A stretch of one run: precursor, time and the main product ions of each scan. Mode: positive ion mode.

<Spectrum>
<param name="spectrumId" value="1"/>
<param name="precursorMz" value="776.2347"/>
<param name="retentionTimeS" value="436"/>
<productMz>149.0200 167.0323 194.9835 223.0457 225.0257 266.9853 281.0375 284.9972 286.9944 297.0696 299.0506 300.0511 301.0470 341.0114 355.0598 356.0597 357.0579 359.0219 360.0216 361.0145 371.0943 372.0928 373.0772 415.0271 429.0854 430.0807 431.0798 445.1178</productMz>
<abundance>104 59 164 312 136 52 133 301 72 93 399 132 63 170 999 400 316 383 168 76 409 117 74 93 284 137 116 62</abundance>
</Spectrum>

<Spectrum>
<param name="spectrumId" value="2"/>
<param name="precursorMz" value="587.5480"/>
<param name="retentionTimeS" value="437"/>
<productMz>82.9117 190.8807 299.2473 437.1904 558.0131 585.3989 587.5471</productMz>
<abundance>35 23 24 70 90 27 999</abundance>
</Spectrum>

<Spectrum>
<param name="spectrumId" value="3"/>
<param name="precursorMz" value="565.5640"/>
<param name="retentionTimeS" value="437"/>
<productMz>125.1058 184.8677 281.2850 282.2667 283.2678 284.2835 299.2916 300.2989 309.3153 310.2984 311.3015 312.3087 327.3253 328.3229 562.3062 563.3657</productMz>
<abundance>34 35 115 999 223 86 168 58 202 899 353 44 197 65 33 36</abundance>
</Spectrum>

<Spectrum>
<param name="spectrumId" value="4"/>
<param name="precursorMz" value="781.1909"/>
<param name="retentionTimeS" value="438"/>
<productMz>73.0123 167.0324 223.0471 224.0471 225.0282 283.0299 284.9977 286.0015 286.9962 299.0495 300.0486 301.0470 302.0497 341.0129 346.9648 355.0621 356.0606 357.0609 358.0568 359.0172 360.0157 361.0189 362.0205 371.0919 373.0899 374.0827 431.0814 781.1918</productMz>
<abundance>22 22 87 29 49 28 64 25 38 110 33 54 26 24 22 169 96 110 49 41 27 68 24 37 29 28 35 999</abundance>
</Spectrum>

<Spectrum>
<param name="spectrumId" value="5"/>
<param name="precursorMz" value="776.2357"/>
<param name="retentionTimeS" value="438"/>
<productMz>167.0355 194.9851 223.0467 224.0481 225.0259 266.9850 281.0358 282.0404 284.9956 286.9958 297.0692 299.0530 300.0507 301.0476 341.0070 355.0618 356.0608 357.0579 358.0610 359.0222 360.0145 361.0189 371.0930 372.0934 373.0837 429.0817 430.0839 773.5928</productMz>
<abundance>81 183 360 78 102 76 126 74 268 90 91 323 131 66 144 999 305 172 59 258 82 152 234 100 110 276 161 63</abundance>
</Spectrum>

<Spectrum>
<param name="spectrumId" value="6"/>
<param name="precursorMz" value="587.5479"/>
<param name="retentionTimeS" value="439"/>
<productMz>226.9359 437.1906 558.0121 585.4373 586.0443 587.5479</productMz>
<abundance>32 57 113 24 33 999</abundance>
</Spectrum>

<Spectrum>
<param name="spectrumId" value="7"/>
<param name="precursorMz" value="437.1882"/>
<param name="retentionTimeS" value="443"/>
<productMz>100.0795 154.9904 184.8680 211.1268 229.1380 267.1033 435.2047 437.1870</productMz>
<abundance>55 56 95 87 115 60 51 999</abundance>
</Spectrum>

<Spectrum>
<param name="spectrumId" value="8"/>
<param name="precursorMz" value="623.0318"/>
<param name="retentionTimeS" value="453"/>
<productMz>125.9643 269.9226 274.9201 287.9340 289.9304 290.9152 291.9268 311.9365 329.9491 331.9439 333.9396 351.9510 353.9450 373.9564 393.9637 395.9604 413.9715 415.9659 455.9823 457.9785 475.9886 477.9847 478.9774 540.0039 541.0079 558.0151 623.0314</productMz>
<abundance>35 39 40 47 68 43 45 37 47 103 56 92 43 48 191 45 146 127 195 52 210 349 37 999 107 289 865</abundance>
</Spectrum>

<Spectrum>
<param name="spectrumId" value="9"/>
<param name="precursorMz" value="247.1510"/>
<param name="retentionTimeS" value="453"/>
<productMz>107.0305 120.0531 124.0596 125.0622 148.0628 154.0513 165.0916 172.0904</productMz>
<abundance>87 53 999 93 257 57 131 35</abundance>
</Spectrum>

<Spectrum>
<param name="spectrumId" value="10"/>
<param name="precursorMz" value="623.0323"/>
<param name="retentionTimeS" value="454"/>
<productMz>269.9242 287.9353 289.9295 290.9122 329.9485 331.9431 351.9520 353.9480 393.9620 413.9700 415.9663 455.9830 457.9770 475.9896 477.9843 540.0034 541.0048 558.0155 623.0312</productMz>
<abundance>51 39 65 42 43 96 79 48 204 111 117 171 41 168 335 999 102 286 853</abundance>
</Spectrum>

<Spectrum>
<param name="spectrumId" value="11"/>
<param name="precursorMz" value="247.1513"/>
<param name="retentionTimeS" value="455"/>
<productMz>83.0268 107.0308 120.0544 124.0598 125.0639 148.0628 154.0509 165.0918</productMz>
<abundance>48 66 96 999 30 229 61 101</abundance>
</Spectrum>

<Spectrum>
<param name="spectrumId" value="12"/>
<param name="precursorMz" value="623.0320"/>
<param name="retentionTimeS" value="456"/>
<productMz>287.9370 289.9301 290.9149 291.9257 311.9376 329.9485 331.9428 351.9509 373.9565 393.9644 411.9763 413.9707 415.9662 455.9825 457.9778 475.9894 477.9857 540.0044 541.0057 558.0150 559.0158 623.0319</productMz>
<abundance>47 88 55 50 48 47 130 98 53 245 42 194 145 207 67 218 423 999 86 369 41 928</abundance>
</Spectrum>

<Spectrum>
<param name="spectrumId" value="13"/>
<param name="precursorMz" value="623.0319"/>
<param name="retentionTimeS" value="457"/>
<productMz>269.9214 287.9343 289.9292 290.9158 291.9247 329.9478 331.9439 333.9360 351.9482 353.9453 373.9572 393.9630 395.9610 413.9709 415.9659 455.9836 457.9764 475.9892 477.9861 478.9787 540.0038 541.0066 558.0145 559.0174 623.0320</productMz>
<abundance>51 39 70 54 43 47 136 39 85 41 39 176 47 162 141 235 81 226 376 48 999 83 322 48 949</abundance>
</Spectrum>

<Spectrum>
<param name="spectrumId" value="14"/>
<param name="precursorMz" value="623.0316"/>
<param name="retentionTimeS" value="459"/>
<productMz>125.9644 269.9217 287.9343 289.9314 329.9465 331.9435 333.9397 351.9524 371.9638 373.9563 393.9631 413.9696 415.9665 455.9834 457.9806 475.9895 477.9843 540.0041 541.0040 558.0150 623.0314</productMz>
<abundance>44 45 43 79 43 107 48 88 38 45 217 127 128 173 60 208 403 999 90 305 874</abundance>
</Spectrum>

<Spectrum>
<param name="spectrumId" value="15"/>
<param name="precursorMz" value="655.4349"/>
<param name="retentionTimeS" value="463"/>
<productMz>80.9165 107.9388 269.2329 283.2606 297.2714 298.2774 311.2814 360.1842 445.2676 446.2671 460.2917 461.2964 537.4915 655.4340</productMz>
<abundance>33 42 33 66 35 39 66 49 213 102 723 251 48 999</abundance>
</Spectrum>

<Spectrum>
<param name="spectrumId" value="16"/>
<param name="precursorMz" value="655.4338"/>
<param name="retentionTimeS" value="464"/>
<productMz>255.1258 283.2484 297.2693 311.2812 417.2440 445.2672 446.2729 460.2913 461.2955 462.2983 655.4337</productMz>
<abundance>28 95 26 60 27 236 95 823 263 61 999</abundance>
</Spectrum>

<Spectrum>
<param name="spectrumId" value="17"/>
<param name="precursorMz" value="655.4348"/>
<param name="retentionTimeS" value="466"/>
<productMz>255.1242 283.2517 297.2677 311.2892 443.2830 445.2675 446.2692 460.2899 461.2927 462.2930 478.2991 655.4348</productMz>
<abundance>30 61 35 42 34 355 148 947 312 54 40 999</abundance>
</Spectrum>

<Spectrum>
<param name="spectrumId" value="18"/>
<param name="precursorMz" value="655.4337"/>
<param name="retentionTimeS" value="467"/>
<productMz>255.1213 283.2475 297.2698 311.2890 417.2347 445.2657 446.2666 447.2711 460.2903 461.2948 462.2948 478.3049 653.3825 655.4352</productMz>
<abundance>51 49 71 49 32 284 66 31 963 420 65 35 41 999</abundance>
</Spectrum>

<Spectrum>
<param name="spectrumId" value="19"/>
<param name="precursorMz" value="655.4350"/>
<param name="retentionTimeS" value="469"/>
<productMz>107.9366 137.0306 184.8683 255.1235 269.2354 283.2532 297.2644 311.2812 417.2301 445.2674 446.2679 460.2923 461.2940 463.2780 478.3042 653.2733 655.4347</productMz>
<abundance>30 31 25 47 28 40 42 58 28 230 92 793 282 32 43 33 999</abundance>
</Spectrum>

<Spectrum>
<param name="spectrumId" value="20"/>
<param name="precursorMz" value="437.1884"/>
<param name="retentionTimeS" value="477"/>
<productMz>100.0810 162.9768 229.1403 267.0993 303.1031 435.2654 437.1897</productMz>
<abundance>53 62 60 63 65 116 999</abundance>
</Spectrum>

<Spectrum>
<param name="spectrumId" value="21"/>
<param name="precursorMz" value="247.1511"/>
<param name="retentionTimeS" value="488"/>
<productMz>107.0305 124.0599 125.0634 148.0621 165.0898</productMz>
<abundance>73 999 61 236 110</abundance>
</Spectrum>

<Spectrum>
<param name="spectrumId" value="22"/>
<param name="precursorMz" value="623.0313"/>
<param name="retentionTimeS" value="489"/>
<productMz>125.9651 289.9322 290.9121 329.9482 331.9427 351.9497 353.9481 371.9624 393.9637 395.9616 411.9781 413.9711 415.9678 455.9830 457.9773 475.9893 477.9841 540.0048 541.0082 558.0146 623.0309</productMz>
<abundance>42 59 47 47 112 89 44 40 147 51 39 119 139 165 61 266 411 999 106 223 802</abundance>
</Spectrum>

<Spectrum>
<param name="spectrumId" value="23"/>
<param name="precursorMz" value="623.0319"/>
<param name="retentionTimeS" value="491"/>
<productMz>274.9206 287.9345 289.9308 290.9122 291.9279 329.9462 331.9450 333.9362 351.9531 393.9645 395.9603 413.9696 415.9672 455.9843 457.9763 475.9896 477.9838 540.0043 541.0039 558.0157 559.0153 623.0315</productMz>
<abundance>34 38 63 45 55 34 84 52 50 121 52 115 107 143 64 156 288 999 78 240 38 949</abundance>
</Spectrum>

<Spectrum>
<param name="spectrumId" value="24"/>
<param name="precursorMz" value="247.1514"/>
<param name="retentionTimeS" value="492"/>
<productMz>107.0315 124.0600 125.0615 148.0624 165.0919</productMz>
<abundance>128 999 55 288 124</abundance>
</Spectrum>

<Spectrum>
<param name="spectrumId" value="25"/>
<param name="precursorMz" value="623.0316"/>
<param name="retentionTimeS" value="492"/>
<productMz>125.9643 287.9373 289.9337 290.9156 291.9262 309.9414 329.9473 331.9428 351.9528 391.9652 393.9611 413.9692 415.9664 416.9573 455.9812 457.9787 475.9891 477.9850 540.0051 541.0080 558.0137 559.0206 623.0313</productMz>
<abundance>56 47 54 41 57 41 50 78 92 38 186 94 156 38 171 68 217 389 999 81 346 64 886</abundance>
</Spectrum>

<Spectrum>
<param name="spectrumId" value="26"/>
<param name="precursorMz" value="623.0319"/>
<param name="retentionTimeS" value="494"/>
<productMz>269.9237 287.9338 289.9305 329.9467 331.9439 333.9375 351.9501 393.9651 395.9624 413.9706 415.9669 455.9850 457.9776 475.9891 477.9850 478.9803 540.0029 541.0085 558.0144 623.0313</productMz>
<abundance>42 60 66 42 99 49 79 181 50 122 97 137 82 213 380 44 999 93 345 862</abundance>
</Spectrum>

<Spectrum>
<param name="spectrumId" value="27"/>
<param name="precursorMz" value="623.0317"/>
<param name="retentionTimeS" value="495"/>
<productMz>125.9639 269.9262 289.9288 292.9067 331.9453 333.9366 351.9507 353.9478 373.9591 393.9642 395.9586 413.9709 415.9670 455.9809 457.9790 475.9924 477.9856 540.0029 541.0099 558.0150 623.0314</productMz>
<abundance>50 51 80 41 93 41 72 45 43 231 43 100 90 149 60 169 344 930 70 302 999</abundance>
</Spectrum>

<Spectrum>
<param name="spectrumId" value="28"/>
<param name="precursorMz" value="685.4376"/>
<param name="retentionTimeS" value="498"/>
<productMz>685.3340 685.4369</productMz>
<abundance>5 999</abundance>
</Spectrum>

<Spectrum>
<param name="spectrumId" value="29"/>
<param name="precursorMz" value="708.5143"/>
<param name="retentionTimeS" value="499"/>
<productMz>158.9397 226.9320 237.0940 439.1978 440.1943 495.2604 496.2639 497.2792 551.3265 552.3316 553.3383 607.3895 608.3929 663.4540 664.4583 665.4561</productMz>
<abundance>43 46 53 137 58 719 293 85 883 388 93 999 410 590 322 53</abundance>
</Spectrum>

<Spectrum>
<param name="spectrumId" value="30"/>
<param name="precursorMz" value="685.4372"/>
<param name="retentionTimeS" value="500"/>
<productMz>685.4374</productMz>
<abundance>999</abundance>
</Spectrum>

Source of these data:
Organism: Staphylococcus sp.
Acquired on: impact HD
Sample: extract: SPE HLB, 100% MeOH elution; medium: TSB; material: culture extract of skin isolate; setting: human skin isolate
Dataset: Human Skin Microbiome Isolates
Tags: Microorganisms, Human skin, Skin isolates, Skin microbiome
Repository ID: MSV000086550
